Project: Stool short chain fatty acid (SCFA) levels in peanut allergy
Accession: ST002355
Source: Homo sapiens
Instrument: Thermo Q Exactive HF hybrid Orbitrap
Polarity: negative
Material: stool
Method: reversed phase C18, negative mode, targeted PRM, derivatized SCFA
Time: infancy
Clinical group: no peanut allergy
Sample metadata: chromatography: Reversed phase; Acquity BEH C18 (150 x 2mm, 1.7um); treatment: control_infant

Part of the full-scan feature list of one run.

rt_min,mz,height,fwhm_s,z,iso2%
4.11,241.0942,1.0e4,1,-,-
4.12,406.8469,1.9e4,11,-,-
4.12,273.9186,1.3e4,4,-,-
4.12,311.8522,1.1e4,5,-,-
4.12,328.8310,1.0e4,7,-,-
4.12,163.0262,9.9e3,3,-,-
4.12,164.9341,9.8e3,3,-,-
4.12,252.9164,1.4e4,4,-,-
4.12,242.0783,1.0e4,3,-,-
4.12,177.0663,1.0e4,2,-,-
4.12,196.9213,2.0e4,23,-,-
4.12,177.0299,1.0e4,3,-,-
4.12,312.8596,8.3e3,2,-,-
4.13,343.9064,1.2e4,6,-,-
4.13,453.7870,1.1e4,4,-,-
4.13,172.9573,9.9e3,2,-,-
4.13,207.9843,8.3e3,2,-,-
4.13,262.9119,4.1e4,22,-,-
4.13,182.8994,3.9e4,12,-,-
4.13,190.9747,2.7e4,4,-,-
4.13,328.9041,2.6e4,27,-,-
4.13,322.8869,2.0e4,21,-,-
4.13,358.8416,1.4e4,8,-,-
4.13,204.9367,1.4e4,7,-,-
4.13,243.9469,1.1e4,2,-,-
4.13,161.9249,9.8e3,2,-,-
4.13,339.9120,9.6e3,3,-,-
4.14,309.8704,1.6e4,19,-,-
4.14,208.0836,1.3e4,5,-,-
4.14,218.9632,1.1e4,3,-,-
4.14,192.0885,1.0e4,2,-,-
4.14,226.0733,9.7e3,2,-,-
4.14,198.8848,2.2e4,26,-,-
4.14,174.9966,1.0e4,4,-,-
4.15,320.8646,9.4e3,3,-,-
4.15,205.9185,9.8e3,3,-,-
4.16,216.9187,1.3e4,5,-,-
4.16,307.8909,1.0e4,3,-,-
4.16,280.0690,9.3e3,2,-,-
4.16,184.8948,1.5e4,12,-,-
